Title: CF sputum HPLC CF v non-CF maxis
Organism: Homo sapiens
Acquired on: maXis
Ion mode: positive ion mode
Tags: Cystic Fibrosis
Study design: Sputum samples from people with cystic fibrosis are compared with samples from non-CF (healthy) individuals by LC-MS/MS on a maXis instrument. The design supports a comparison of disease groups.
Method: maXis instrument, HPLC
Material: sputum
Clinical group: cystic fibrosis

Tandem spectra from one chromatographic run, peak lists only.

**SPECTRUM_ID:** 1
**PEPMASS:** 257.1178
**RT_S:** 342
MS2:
{91.056, 170}; {98.059, 119}; {102.058, 97}; {110.070, 999}; {115.086, 105}; {120.056, 151}; {124.044, 144}; {124.068, 292};
{125.074, 97}; {129.101, 188}; {130.087, 97}; {136.076, 357}; {138.065, 177}; {147.040, 133}; {147.112, 198}; {157.118, 94};
{162.910, 97}; {165.056, 115}; {167.993, 105}; {182.084, 141}; {182.108, 112}; {185.092, 123}; {185.918, 115}; {186.926, 112};
{187.922, 112}; {202.108, 133}; {214.112, 162}; {240.046, 97}

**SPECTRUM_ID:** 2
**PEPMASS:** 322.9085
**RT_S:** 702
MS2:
{110.071, 999}; {111.067, 91}; {113.069, 186}; {119.050, 108}; {129.103, 88}; {136.075, 565}; {144.056, 88}; {152.084, 144};
{155.090, 85}; {157.085, 85}; {166.097, 82}; {168.091, 144}; {182.081, 82}; {183.090, 91}; {189.079, 82}; {197.100, 176};
{217.110, 85}; {221.103, 121}; {225.101, 261}; {231.123, 307}; {239.104, 124}; {245.146, 85}; {258.106, 95}; {265.134, 85};
{267.108, 193}; {275.120, 88}; {276.123, 118}; {314.135, 104}

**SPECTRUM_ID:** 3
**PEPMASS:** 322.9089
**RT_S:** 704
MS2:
{91.053, 177}; {105.067, 89}; {107.050, 94}; {110.072, 999}; {111.071, 157}; {113.071, 299}; {114.056, 155}; {119.049, 134};
{129.102, 104}; {136.075, 657}; {137.075, 107}; {138.068, 99}; {147.050, 96}; {155.091, 91}; {156.077, 96}; {176.117, 104};
{182.076, 145}; {194.094, 94}; {197.102, 122}; {207.081, 119}; {225.098, 246}; {232.127, 147}; {239.112, 114}; {242.124, 101};
{243.119, 94}; {275.123, 101}; {284.139, 112}; {312.660, 96}

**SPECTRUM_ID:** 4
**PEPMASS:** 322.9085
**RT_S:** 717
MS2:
{107.048, 56}; {110.072, 999}; {111.077, 55}; {113.071, 125}; {119.049, 164}; {121.037, 66}; {123.043, 96}; {129.101, 122};
{136.076, 585}; {137.078, 72}; {147.043, 74}; {153.102, 59}; {165.053, 149}; {179.095, 72}; {182.079, 150}; {197.105, 115};
{202.109, 159}; {207.089, 57}; {221.139, 75}; {225.098, 55}; {231.124, 205}; {250.107, 55}; {267.108, 108}; {275.122, 59};
{289.141, 103}; {298.145, 90}; {314.139, 80}; {321.171, 59}

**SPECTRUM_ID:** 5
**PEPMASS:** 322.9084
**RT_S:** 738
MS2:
{91.053, 79}; {110.071, 999}; {111.074, 132}; {113.070, 141}; {119.050, 104}; {123.045, 74}; {129.103, 117}; {136.076, 432};
{137.079, 92}; {155.093, 92}; {165.054, 159}; {176.079, 94}; {176.120, 76}; {179.093, 101}; {194.090, 104}; {197.102, 102};
{207.089, 72}; {208.069, 97}; {222.092, 109}; {224.109, 79}; {225.097, 196}; {226.099, 90}; {232.131, 74}; {239.110, 108};
{242.120, 83}; {258.098, 79}; {267.112, 138}; {284.134, 71}

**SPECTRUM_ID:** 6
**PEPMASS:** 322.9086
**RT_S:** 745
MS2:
{110.071, 999}; {111.075, 190}; {112.085, 113}; {113.073, 233}; {119.049, 306}; {122.068, 87}; {129.102, 186}; {136.050, 137};
{136.075, 403}; {147.042, 200}; {165.055, 130}; {176.117, 183}; {182.082, 117}; {194.097, 90}; {195.089, 113}; {197.105, 173};
{202.108, 117}; {221.138, 97}; {222.990, 90}; {225.098, 137}; {231.124, 107}; {233.147, 87}; {239.116, 160}; {239.787, 87};
{247.125, 127}; {250.135, 113}; {266.159, 107}; {267.107, 110}

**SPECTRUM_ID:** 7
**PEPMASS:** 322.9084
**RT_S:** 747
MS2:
{91.057, 76}; {92.059, 83}; {107.048, 115}; {110.072, 999}; {111.074, 172}; {113.072, 284}; {118.069, 70}; {119.049, 344};
{122.069, 167}; {129.100, 115}; {136.075, 673}; {150.079, 73}; {155.092, 91}; {167.093, 86}; {176.119, 81}; {182.080, 243};
{194.092, 149}; {197.102, 91}; {202.111, 120}; {221.101, 70}; {221.136, 104}; {225.099, 97}; {231.122, 188}; {240.130, 102};
{248.116, 78}; {250.101, 70}; {267.105, 151}; {314.136, 86}

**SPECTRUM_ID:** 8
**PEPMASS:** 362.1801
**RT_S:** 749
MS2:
{110.071, 999}; {111.074, 148}; {113.071, 472}; {114.053, 148}; {119.050, 130}; {120.053, 155}; {129.102, 112}; {136.075, 667};
{137.079, 123}; {155.089, 198}; {159.075, 173}; {193.094, 202}; {202.109, 112}; {203.112, 155}; {206.101, 105}; {221.097, 155};
{225.097, 256}; {231.123, 357}; {239.112, 224}; {247.130, 166}; {249.100, 112}; {252.148, 119}; {257.115, 162}; {267.105, 170};
{280.127, 101}; {286.889, 101}; {289.150, 170}; {322.134, 105}

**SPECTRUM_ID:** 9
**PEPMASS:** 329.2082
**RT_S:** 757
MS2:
{104.052, 101}; {110.070, 161}; {115.087, 274}; {126.058, 165}; {129.102, 999}; {130.085, 105}; {136.076, 330}; {141.100, 459};
{155.119, 169}; {157.104, 169}; {159.078, 109}; {170.127, 113}; {181.136, 113}; {182.123, 125}; {195.056, 105}; {195.110, 129};
{206.101, 109}; {226.119, 161}; {226.158, 238}; {231.124, 193}; {234.152, 125}; {244.167, 399}; {251.164, 153}; {254.152, 153};
{262.154, 137}; {271.186, 157}; {298.189, 133}; {323.199, 125}

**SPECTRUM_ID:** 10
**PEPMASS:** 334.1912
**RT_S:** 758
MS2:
{75.880, 107}; {91.059, 84}; {110.071, 999}; {119.048, 110}; {121.086, 100}; {129.101, 388}; {129.126, 84}; {136.075, 543};
{137.079, 133}; {138.079, 126}; {147.116, 87}; {148.042, 97}; {158.106, 94}; {165.145, 87}; {166.041, 91}; {167.079, 91};
{179.092, 100}; {192.102, 145}; {193.099, 107}; {203.104, 175}; {209.102, 123}; {221.111, 110}; {237.121, 107}; {267.112, 107};
{275.140, 87}; {295.105, 103}; {297.156, 87}; {305.152, 94}

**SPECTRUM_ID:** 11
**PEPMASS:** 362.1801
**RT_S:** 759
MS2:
{102.059, 148}; {110.071, 999}; {112.075, 100}; {113.071, 185}; {115.085, 213}; {119.050, 140}; {120.081, 297}; {129.101, 461};
{130.104, 148}; {136.075, 413}; {138.065, 160}; {165.051, 152}; {166.062, 116}; {193.098, 333}; {197.107, 112}; {207.109, 112};
{224.119, 124}; {225.097, 177}; {226.157, 156}; {231.134, 100}; {235.093, 104}; {236.037, 116}; {244.167, 197}; {257.145, 132};
{267.108, 128}; {285.134, 205}; {293.051, 108}; {323.212, 104}

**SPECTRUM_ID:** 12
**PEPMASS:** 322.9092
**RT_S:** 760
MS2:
{95.061, 97}; {102.052, 82}; {107.047, 82}; {110.071, 999}; {111.020, 100}; {111.092, 100}; {112.089, 82}; {113.069, 94};
{121.086, 97}; {122.076, 79}; {129.102, 452}; {130.105, 128}; {136.076, 225}; {147.114, 282}; {155.090, 128}; {165.052, 140};
{165.107, 85}; {175.119, 94}; {176.123, 106}; {186.038, 88}; {193.099, 79}; {197.104, 97}; {212.115, 79}; {216.129, 88};
{239.113, 143}; {247.135, 106}; {258.144, 115}; {267.106, 155}

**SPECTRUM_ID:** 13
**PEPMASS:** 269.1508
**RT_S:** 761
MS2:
{82.866, 97}; {103.054, 104}; {108.055, 162}; {110.072, 999}; {111.073, 93}; {112.077, 93}; {113.070, 151}; {119.050, 147};
{120.012, 108}; {120.081, 636}; {121.083, 97}; {123.057, 144}; {124.069, 579}; {129.102, 658}; {136.075, 762}; {138.066, 298};
{147.114, 129}; {163.098, 115}; {168.073, 108}; {175.098, 115}; {182.105, 111}; {183.161, 104}; {202.108, 133}; {214.106, 126};
{235.118, 122}; {258.096, 212}; {259.095, 144}; {259.152, 97}

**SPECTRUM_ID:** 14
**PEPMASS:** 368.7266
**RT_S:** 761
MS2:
{102.052, 191}; {110.072, 377}; {115.086, 146}; {129.103, 999}; {141.101, 121}; {147.076, 231}; {147.112, 158}; {164.113, 85};
{169.095, 118}; {181.058, 91}; {181.139, 103}; {199.107, 155}; {200.137, 103}; {209.140, 82}; {226.085, 91}; {226.157, 419};
{227.100, 158}; {227.158, 100}; {244.166, 213}; {258.146, 219}; {266.155, 82}; {268.218, 125}; {269.199, 103}; {273.157, 103};
{275.132, 115}; {288.120, 88}; {321.154, 115}; {333.156, 100}

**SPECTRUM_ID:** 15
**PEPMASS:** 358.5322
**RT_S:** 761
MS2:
{110.071, 999}; {111.074, 141}; {113.072, 196}; {116.071, 196}; {120.080, 419}; {121.083, 130}; {129.103, 786}; {130.105, 130};
{136.077, 360}; {138.070, 168}; {155.079, 120}; {163.078, 106}; {167.064, 120}; {187.112, 172}; {211.151, 141}; {226.155, 179};
{236.113, 110}; {244.165, 254}; {247.130, 130}; {252.139, 179}; {258.099, 151}; {262.132, 106}; {265.133, 117}; {275.124, 103};
{294.181, 141}; {304.168, 124}; {314.140, 120}; {354.210, 110}

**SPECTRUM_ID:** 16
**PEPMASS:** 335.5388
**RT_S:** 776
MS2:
{102.058, 192}; {110.072, 271}; {113.026, 109}; {120.081, 294}; {126.055, 162}; {129.103, 999}; {130.084, 132}; {130.104, 136};
{141.102, 128}; {157.104, 147}; {159.080, 155}; {165.054, 151}; {167.119, 136}; {175.115, 336}; {189.088, 158}; {200.145, 147};
{211.143, 158}; {213.109, 162}; {221.100, 166}; {225.169, 290}; {236.881, 121}; {242.197, 200}; {248.112, 106}; {264.176, 143};
{270.197, 173}; {283.197, 106}; {303.686, 113}; {310.179, 117}

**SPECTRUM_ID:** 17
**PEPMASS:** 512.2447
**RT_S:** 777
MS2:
{93.049, 91}; {110.070, 408}; {116.071, 999}; {138.064, 78}; {156.078, 75}; {207.084, 69}; {227.139, 121}; {239.113, 157};
{249.089, 115}; {266.160, 100}; {267.109, 214}; {268.109, 109}; {275.130, 97}; {279.107, 106}; {286.172, 87}; {302.136, 81};
{324.128, 75}; {325.181, 94}; {380.220, 72}; {383.261, 69}; {385.132, 78}; {438.218, 75}; {444.060, 75}; {445.700, 69};
{479.244, 78}; {497.264, 72}; {498.759, 127}; {510.334, 72}

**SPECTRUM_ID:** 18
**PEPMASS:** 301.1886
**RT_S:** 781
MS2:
{110.071, 485}; {112.088, 150}; {115.087, 119}; {120.078, 166}; {129.069, 163}; {129.102, 999}; {133.064, 113}; {136.074, 116};
{147.112, 132}; {152.149, 116}; {159.076, 235}; {183.123, 185}; {195.078, 122}; {197.124, 128}; {200.148, 285}; {201.120, 110};
{211.108, 110}; {213.089, 225}; {214.126, 119}; {227.113, 166}; {240.134, 313}; {243.169, 119}; {244.166, 135}; {255.109, 160};
{258.148, 188}; {260.196, 172}; {272.134, 701}; {273.134, 119}

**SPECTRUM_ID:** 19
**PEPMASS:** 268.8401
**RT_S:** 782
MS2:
{103.056, 142}; {110.071, 247}; {112.087, 297}; {115.086, 177}; {116.070, 114}; {120.080, 999}; {125.106, 126}; {129.101, 247};
{136.078, 152}; {137.045, 221}; {140.084, 215}; {143.122, 145}; {152.059, 126}; {157.110, 180}; {168.094, 123}; {170.131, 199};
{174.134, 117}; {175.121, 168}; {183.091, 139}; {194.125, 101}; {195.110, 199}; {197.101, 107}; {209.094, 120}; {209.140, 111};
{215.121, 104}; {226.163, 104}; {232.140, 225}; {262.156, 126}

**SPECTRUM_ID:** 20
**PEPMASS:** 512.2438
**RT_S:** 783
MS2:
{110.073, 442}; {111.073, 112}; {116.070, 999}; {117.074, 133}; {120.018, 77}; {129.102, 81}; {135.037, 91}; {155.082, 137};
{173.129, 77}; {195.072, 123}; {199.103, 84}; {201.133, 81}; {213.045, 81}; {235.103, 95}; {256.127, 130}; {267.108, 123};
{278.121, 91}; {282.171, 84}; {297.159, 119}; {317.154, 95}; {367.195, 81}; {379.247, 88}; {388.017, 95}; {396.225, 123};
{426.236, 116}; {439.164, 109}; {454.217, 98}; {512.243, 91}

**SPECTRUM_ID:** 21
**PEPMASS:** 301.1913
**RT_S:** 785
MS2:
{102.057, 63}; {112.088, 184}; {115.084, 60}; {120.080, 85}; {125.074, 65}; {129.063, 61}; {129.102, 999}; {130.108, 98};
{136.062, 74}; {147.111, 85}; {155.118, 69}; {170.061, 58}; {174.136, 60}; {183.126, 117}; {195.076, 158}; {195.114, 68};
{200.152, 263}; {201.118, 69}; {213.087, 210}; {227.115, 71}; {230.111, 61}; {240.135, 128}; {255.112, 131}; {258.144, 68};
{260.199, 61}; {272.135, 624}; {273.140, 95}; {289.163, 109}

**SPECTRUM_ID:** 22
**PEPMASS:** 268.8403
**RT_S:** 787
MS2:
{110.071, 165}; {112.050, 184}; {112.087, 604}; {113.068, 310}; {115.086, 779}; {120.081, 999}; {121.084, 217}; {125.073, 178};
{129.102, 145}; {136.067, 200}; {137.043, 145}; {140.084, 226}; {152.056, 204}; {157.108, 689}; {166.086, 262}; {174.135, 284};
{175.119, 268}; {181.092, 142}; {183.151, 142}; {185.103, 271}; {194.130, 210}; {195.113, 242}; {197.103, 534}; {225.176, 323};
{228.160, 175}; {232.140, 491}; {237.132, 145}; {251.166, 271}

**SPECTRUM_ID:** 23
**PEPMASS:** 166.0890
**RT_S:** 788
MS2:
{62.960, 41}; {91.057, 81}; {92.057, 33}; {93.070, 70}; {102.046, 36}; {103.055, 999}; {104.059, 249}; {105.028, 35};
{118.064, 36}; {119.073, 27}; {119.968, 46}; {120.080, 572}; {121.082, 159}; {124.053, 35}; {133.011, 35}

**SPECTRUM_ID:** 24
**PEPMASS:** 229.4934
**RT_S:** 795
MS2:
{52.932, 37}; {84.081, 41}; {95.054, 36}; {110.074, 36}; {111.093, 61}; {112.086, 36}; {117.100, 39}; {118.968, 47};
{125.111, 36}; {129.102, 999}; {130.104, 85}; {130.944, 37}; {138.127, 76}; {139.085, 44}; {141.103, 147}; {142.106, 50};
{144.111, 39}; {153.149, 36}; {157.110, 45}; {169.106, 40}; {183.151, 78}; {186.123, 146}; {187.925, 43}; {195.150, 55};
{210.162, 171}; {211.146, 56}; {211.164, 37}; {212.172, 48}

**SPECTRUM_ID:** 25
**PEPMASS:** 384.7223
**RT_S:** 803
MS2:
{87.887, 91}; {97.036, 91}; {101.107, 87}; {110.072, 164}; {122.072, 160}; {129.103, 208}; {130.087, 102}; {131.046, 91};
{136.077, 135}; {155.082, 463}; {173.092, 175}; {175.120, 106}; {183.151, 200}; {199.074, 91}; {202.093, 113}; {221.100, 157};
{226.158, 120}; {227.137, 91}; {227.160, 124}; {242.188, 109}; {244.166, 999}; {245.167, 259}; {268.142, 124}; {285.174, 113};
{314.095, 91}; {325.187, 248}; {342.183, 95}; {358.207, 244}

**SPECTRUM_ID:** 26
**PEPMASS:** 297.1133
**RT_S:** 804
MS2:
{91.058, 146}; {107.051, 173}; {110.071, 365}; {112.088, 154}; {115.054, 184}; {119.051, 246}; {120.082, 169}; {123.044, 158};
{129.101, 192}; {130.064, 200}; {132.080, 223}; {133.084, 150}; {135.068, 135}; {136.076, 999}; {137.083, 161}; {147.045, 165};
{152.142, 135}; {157.076, 123}; {159.093, 135}; {162.068, 154}; {163.047, 119}; {164.115, 154}; {165.055, 446}; {166.064, 154};
{170.059, 549}; {197.100, 131}; {198.061, 165}; {198.105, 119}

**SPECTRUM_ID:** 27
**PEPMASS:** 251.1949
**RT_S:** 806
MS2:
{102.092, 139}; {110.069, 142}; {115.087, 78}; {120.081, 188}; {122.077, 74}; {129.103, 999}; {130.086, 87}; {130.106, 74};
{136.064, 113}; {139.087, 81}; {146.060, 87}; {147.112, 162}; {152.140, 136}; {154.095, 74}; {156.078, 87}; {158.092, 84};
{165.145, 78}; {172.029, 78}; {175.118, 158}; {176.079, 74}; {197.167, 78}; {214.126, 87}; {223.120, 123}; {241.131, 133};
{242.138, 84}; {242.194, 74}; {243.167, 78}; {249.155, 181}

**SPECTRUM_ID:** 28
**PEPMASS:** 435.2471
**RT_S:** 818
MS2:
{129.102, 195}; {140.070, 224}; {155.083, 119}; {159.076, 168}; {166.085, 109}; {168.064, 122}; {169.097, 260}; {173.092, 109};
{185.089, 115}; {186.092, 148}; {203.103, 999}; {204.102, 125}; {213.085, 96}; {215.134, 99}; {230.852, 99}; {231.097, 540};
{232.099, 112}; {244.163, 326}; {267.102, 109}; {285.178, 109}; {302.135, 105}; {320.134, 96}; {325.188, 300}; {340.123, 112};
{340.699, 96}; {378.218, 122}; {396.215, 119}; {397.231, 139}

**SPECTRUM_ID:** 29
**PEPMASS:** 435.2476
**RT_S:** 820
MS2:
{129.100, 193}; {140.070, 179}; {143.117, 89}; {155.080, 113}; {168.063, 137}; {171.115, 106}; {185.090, 173}; {203.103, 736};
{204.106, 259}; {215.137, 89}; {216.135, 82}; {231.097, 999}; {232.102, 115}; {233.150, 100}; {244.163, 199}; {249.158, 135};
{264.175, 122}; {282.183, 124}; {284.118, 153}; {285.176, 129}; {298.140, 82}; {302.132, 84}; {325.189, 312}; {326.195, 95};
{327.188, 89}; {341.181, 100}; {354.171, 140}; {396.224, 206}

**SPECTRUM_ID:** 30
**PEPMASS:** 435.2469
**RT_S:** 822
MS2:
{101.068, 98}; {110.073, 169}; {120.077, 98}; {129.098, 210}; {130.088, 95}; {136.062, 142}; {140.071, 133}; {141.065, 125};
{168.064, 148}; {185.094, 92}; {201.124, 110}; {203.103, 999}; {204.104, 142}; {212.103, 122}; {216.085, 122}; {226.158, 122};
{229.115, 119}; {231.096, 901}; {232.102, 104}; {239.112, 95}; {244.165, 587}; {282.180, 113}; {288.187, 86}; {320.675, 113};
{325.187, 175}; {341.178, 145}; {358.208, 222}; {396.220, 181}

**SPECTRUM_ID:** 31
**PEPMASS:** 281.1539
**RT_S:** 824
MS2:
{55.987, 67}; {91.053, 112}; {98.047, 61}; {99.089, 67}; {103.055, 61}; {108.050, 61}; {110.071, 109}; {111.093, 76};
{116.001, 76}; {116.840, 67}; {117.077, 64}; {119.049, 297}; {120.053, 85}; {120.081, 100}; {123.042, 88}; {127.123, 73};
{132.082, 61}; {135.985, 70}; {136.076, 999}; {138.122, 61}; {147.043, 61}; {155.121, 61}; {176.092, 64}; {196.059, 67};
{199.855, 82}; {201.043, 85}; {212.123, 70}; {225.124, 79}

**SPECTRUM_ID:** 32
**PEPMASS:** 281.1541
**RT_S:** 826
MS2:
{91.055, 301}; {92.055, 71}; {98.059, 68}; {102.056, 71}; {107.086, 74}; {108.055, 71}; {110.073, 68}; {112.080, 78};
{113.010, 78}; {113.107, 81}; {116.068, 142}; {118.064, 84}; {119.050, 569}; {120.052, 116}; {120.080, 152}; {129.101, 84};
{131.076, 71}; {135.846, 71}; {136.076, 999}; {136.942, 78}; {137.079, 107}; {140.089, 68}; {155.084, 84}; {160.087, 74};
{165.069, 84}; {183.067, 78}; {195.078, 87}; {215.084, 71}

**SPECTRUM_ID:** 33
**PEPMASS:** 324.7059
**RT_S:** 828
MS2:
{110.070, 357}; {112.087, 242}; {115.086, 144}; {116.069, 120}; {120.081, 618}; {129.103, 519}; {136.075, 317}; {140.082, 128};
{157.108, 160}; {158.092, 133}; {166.087, 221}; {173.093, 120}; {175.117, 130}; {183.150, 173}; {197.101, 133}; {214.127, 176};
{225.095, 125}; {225.172, 269}; {226.180, 155}; {232.141, 386}; {242.197, 170}; {251.167, 999}; {263.138, 149}; {272.170, 202};
{310.188, 136}; {317.188, 139}; {320.158, 144}; {324.703, 152}

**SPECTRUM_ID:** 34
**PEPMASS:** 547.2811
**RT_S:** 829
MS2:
{101.070, 286}; {110.071, 89}; {117.960, 91}; {129.101, 94}; {167.082, 99}; {173.129, 999}; {174.129, 192}; {201.088, 197};
{201.122, 405}; {212.104, 124}; {213.084, 91}; {218.151, 104}; {230.112, 162}; {231.121, 94}; {240.097, 152}; {241.082, 572};
{242.085, 114}; {242.150, 104}; {258.108, 341}; {301.186, 86}; {311.169, 91}; {329.146, 736}; {329.181, 377}; {330.144, 177};
{330.190, 111}; {331.135, 89}; {347.154, 109}; {501.378, 96}

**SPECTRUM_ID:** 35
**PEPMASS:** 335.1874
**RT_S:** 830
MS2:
{102.055, 298}; {110.071, 216}; {120.065, 444}; {124.087, 497}; {129.104, 561}; {130.097, 263}; {136.077, 210}; {143.115, 187};
{169.106, 228}; {208.110, 216}; {209.104, 193}; {214.126, 152}; {216.140, 187}; {226.155, 292}; {233.101, 175}; {235.120, 339};
{237.099, 187}; {240.137, 205}; {243.148, 187}; {263.115, 456}; {264.101, 199}; {276.174, 164}; {281.123, 999}; {282.129, 240};
{285.201, 327}; {313.191, 269}; {320.134, 421}; {322.185, 222}

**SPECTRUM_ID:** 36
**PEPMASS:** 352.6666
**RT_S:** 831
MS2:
{110.072, 494}; {119.053, 94}; {120.081, 999}; {129.103, 334}; {136.076, 574}; {138.071, 90}; {158.091, 94}; {165.053, 237};
{166.061, 174}; {182.079, 118}; {197.122, 122}; {214.106, 143}; {218.060, 90}; {221.125, 125}; {227.073, 115}; {239.117, 111};
{248.128, 146}; {249.099, 104}; {251.160, 94}; {252.140, 94}; {258.099, 348}; {275.124, 581}; {276.130, 153}; {314.136, 404};
{315.150, 104}; {340.150, 118}; {340.192, 101}; {349.712, 101}

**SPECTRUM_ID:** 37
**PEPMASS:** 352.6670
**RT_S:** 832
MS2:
{84.086, 87}; {110.072, 260}; {119.053, 164}; {120.082, 999}; {121.086, 119}; {129.103, 167}; {136.076, 318}; {137.077, 106};
{138.062, 132}; {165.056, 151}; {166.083, 103}; {175.102, 87}; {182.082, 212}; {183.132, 93}; {189.090, 132}; {202.106, 103};
{226.175, 125}; {239.110, 157}; {242.160, 87}; {246.137, 90}; {252.077, 87}; {257.203, 87}; {258.098, 206}; {275.123, 363};
{276.124, 106}; {303.152, 116}; {314.135, 241}; {314.680, 106}

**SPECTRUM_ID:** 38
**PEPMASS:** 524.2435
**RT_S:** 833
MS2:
{112.049, 76}; {119.050, 73}; {129.105, 103}; {133.060, 179}; {136.076, 999}; {137.080, 226}; {157.075, 82}; {166.051, 97};
{173.056, 70}; {174.082, 73}; {188.069, 111}; {202.080, 85}; {212.073, 85}; {213.050, 97}; {213.089, 82}; {216.092, 108};
{222.124, 73}; {230.077, 149}; {231.060, 231}; {248.086, 387}; {249.159, 521}; {250.160, 103}; {251.109, 299}; {267.020, 73};
{279.099, 193}; {280.095, 94}; {395.113, 105}; {403.999, 76}

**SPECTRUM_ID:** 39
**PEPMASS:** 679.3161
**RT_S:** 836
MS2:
{110.072, 217}; {111.072, 58}; {185.093, 61}; {213.085, 180}; {230.118, 67}; {265.143, 58}; {275.092, 58}; {280.044, 61};
{286.185, 58}; {292.074, 58}; {320.171, 174}; {332.082, 61}; {332.145, 547}; {333.149, 107}; {347.740, 61}; {348.167, 999};
{349.170, 209}; {387.180, 61}; {433.180, 61}; {445.207, 101}; {462.245, 67}; {469.200, 136}; {470.214, 72}; {499.136, 64};
{560.248, 136}; {585.812, 67}; {617.300, 67}; {677.543, 75}

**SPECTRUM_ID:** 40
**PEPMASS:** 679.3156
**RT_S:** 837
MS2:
{104.113, 77}; {110.071, 194}; {129.102, 98}; {132.102, 86}; {136.061, 98}; {213.088, 145}; {214.086, 58}; {225.073, 56};
{235.121, 145}; {292.190, 56}; {320.171, 259}; {321.176, 219}; {329.115, 63}; {332.142, 763}; {333.151, 96}; {334.162, 58};
{348.167, 999}; {349.172, 329}; {350.186, 61}; {373.150, 63}; {469.204, 154}; {470.217, 89}; {471.224, 58}; {560.239, 203};
{561.254, 70}; {577.211, 61}; {661.302, 93}; {663.289, 58}

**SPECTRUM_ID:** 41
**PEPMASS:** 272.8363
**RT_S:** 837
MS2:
{97.041, 136}; {98.026, 97}; {101.108, 104}; {110.073, 97}; {118.089, 154}; {120.078, 143}; {124.038, 147}; {127.049, 150};
{129.102, 999}; {138.061, 93}; {140.037, 93}; {143.044, 97}; {150.014, 100}; {157.106, 90}; {166.101, 100}; {183.151, 190};
{195.039, 115}; {195.083, 129}; {200.174, 122}; {201.124, 136}; {208.135, 97}; {210.155, 193}; {218.074, 104}; {227.141, 100};
{228.168, 107}; {256.165, 140}; {257.200, 122}; {263.090, 100}

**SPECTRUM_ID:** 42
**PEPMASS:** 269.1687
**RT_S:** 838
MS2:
{103.056, 220}; {112.087, 132}; {113.072, 379}; {115.087, 274}; {120.081, 999}; {121.082, 152}; {129.101, 156}; {130.066, 119};
{135.085, 125}; {136.072, 132}; {147.118, 132}; {153.040, 119}; {157.107, 433}; {166.087, 183}; {170.131, 146}; {183.147, 119};
{185.103, 305}; {191.139, 142}; {195.113, 166}; {209.134, 125}; {211.144, 166}; {212.136, 132}; {214.131, 122}; {225.172, 152};
{232.141, 190}; {237.134, 152}; {242.191, 142}; {254.159, 135}

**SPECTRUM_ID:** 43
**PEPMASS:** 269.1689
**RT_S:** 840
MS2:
{103.054, 117}; {112.087, 124}; {113.070, 167}; {115.086, 53}; {120.081, 999}; {121.084, 100}; {132.070, 59}; {136.073, 55};
{137.073, 55}; {139.097, 93}; {143.118, 79}; {157.108, 115}; {159.077, 53}; {166.088, 108}; {167.116, 63}; {170.128, 203};
{183.154, 59}; {185.102, 69}; {195.111, 72}; {209.138, 76}; {225.173, 63}; {228.165, 75}; {236.148, 52}; {237.135, 97};
{242.160, 49}; {251.167, 84}; {254.162, 162}; {255.160, 77}

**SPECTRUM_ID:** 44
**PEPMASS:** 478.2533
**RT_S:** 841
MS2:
{110.070, 105}; {112.086, 77}; {129.069, 79}; {129.102, 999}; {130.100, 116}; {132.101, 156}; {136.075, 326}; {143.115, 102};
{147.112, 153}; {185.089, 102}; {198.125, 94}; {213.084, 102}; {223.063, 88}; {230.118, 128}; {232.131, 79}; {235.141, 131};
{236.150, 79}; {237.140, 79}; {249.153, 94}; {263.145, 82}; {322.176, 102}; {347.221, 85}; {371.723, 82}; {391.228, 97};
{391.254, 139}; {402.711, 131}; {444.285, 82}; {478.254, 119}

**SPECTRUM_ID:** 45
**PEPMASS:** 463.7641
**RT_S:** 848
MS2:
{110.071, 123}; {113.075, 84}; {120.078, 120}; {129.064, 129}; {129.101, 133}; {132.102, 126}; {157.065, 81}; {171.117, 107};
{187.070, 129}; {201.121, 760}; {202.091, 84}; {209.925, 87}; {215.138, 999}; {216.139, 236}; {217.083, 275}; {217.158, 139};
{228.178, 97}; {229.117, 175}; {235.090, 404}; {253.137, 97}; {261.134, 107}; {272.160, 107}; {286.171, 100}; {312.683, 84};
{344.150, 145}; {382.658, 84}; {396.145, 84}; {448.196, 87}

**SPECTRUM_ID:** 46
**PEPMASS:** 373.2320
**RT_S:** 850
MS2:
{113.076, 151}; {120.079, 202}; {129.103, 999}; {130.104, 234}; {132.105, 242}; {133.059, 139}; {143.119, 194}; {157.133, 123};
{158.094, 139}; {167.116, 131}; {169.096, 230}; {175.118, 290}; {186.088, 119}; {187.068, 170}; {198.138, 119}; {201.124, 805};
{216.049, 155}; {223.152, 147}; {226.083, 163}; {230.152, 155}; {231.137, 139}; {236.165, 115}; {240.134, 416}; {260.203, 127};
{272.134, 170}; {288.207, 278}; {358.175, 293}; {371.219, 115}

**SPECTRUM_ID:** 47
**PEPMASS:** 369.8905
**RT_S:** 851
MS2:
{110.072, 147}; {118.086, 212}; {120.081, 179}; {129.102, 999}; {135.117, 151}; {136.075, 640}; {137.077, 114}; {141.068, 130};
{143.119, 261}; {166.088, 143}; {169.096, 126}; {173.131, 159}; {175.118, 130}; {189.019, 118}; {197.167, 122}; {215.139, 184};
{242.151, 184}; {242.188, 159}; {244.163, 126}; {246.180, 118}; {247.142, 114}; {255.108, 135}; {272.135, 342}; {288.204, 151};
{315.178, 126}; {345.249, 155}; {356.265, 175}; {358.189, 216}

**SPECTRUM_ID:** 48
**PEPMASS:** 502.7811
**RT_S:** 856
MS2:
{101.073, 251}; {118.086, 340}; {129.103, 180}; {173.091, 764}; {189.088, 199}; {189.123, 999}; {203.105, 147}; {212.106, 186};
{213.084, 144}; {229.158, 160}; {290.172, 287}; {358.195, 320}; {371.196, 235}; {378.198, 160}; {383.196, 140}; {391.724, 157};
{394.713, 173}; {399.709, 620}; {400.211, 330}; {400.715, 150}; {408.719, 271}; {409.217, 310}; {421.223, 330}; {426.723, 186};
{435.232, 193}; {444.234, 163}; {444.756, 157}; {500.272, 163}

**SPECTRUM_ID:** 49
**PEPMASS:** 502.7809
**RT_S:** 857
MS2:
{101.070, 350}; {118.086, 584}; {129.067, 108}; {145.097, 250}; {173.092, 500}; {189.124, 999}; {290.172, 261}; {294.157, 131};
{302.673, 194}; {344.190, 242}; {349.186, 135}; {358.191, 271}; {358.686, 165}; {379.704, 123}; {385.707, 113}; {391.209, 129};
{394.711, 125}; {399.712, 409}; {400.213, 277}; {400.709, 115}; {408.714, 421}; {409.212, 196}; {430.233, 171}; {435.230, 211};
{435.718, 161}; {474.230, 110}; {493.774, 115}; {500.274, 213}

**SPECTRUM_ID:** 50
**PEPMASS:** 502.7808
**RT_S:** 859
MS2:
{101.072, 253}; {118.087, 763}; {127.089, 215}; {145.098, 421}; {155.079, 329}; {173.092, 982}; {185.093, 192}; {189.123, 989};
{243.132, 202}; {280.162, 175}; {290.170, 400}; {335.679, 308}; {344.194, 506}; {358.190, 517}; {358.696, 205}; {385.711, 243};
{386.200, 284}; {391.201, 380}; {399.707, 999}; {400.208, 240}; {400.711, 229}; {408.714, 530}; {409.214, 387}; {421.227, 448};
{435.228, 366}; {435.728, 359}; {436.217, 185}; {500.275, 304}

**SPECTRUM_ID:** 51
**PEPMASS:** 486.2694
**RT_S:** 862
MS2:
{102.057, 242}; {110.072, 255}; {116.069, 480}; {129.100, 162}; {130.067, 179}; {132.100, 429}; {136.077, 268}; {140.070, 183};
{158.080, 157}; {168.066, 217}; {169.097, 217}; {170.055, 166}; {173.095, 174}; {183.151, 370}; {185.093, 136}; {187.140, 149};
{188.070, 625}; {203.102, 999}; {205.097, 391}; {211.143, 238}; {227.103, 183}; {230.109, 183}; {231.098, 455}; {232.101, 162};
{256.128, 208}; {258.103, 162}; {260.165, 153}; {325.185, 196}
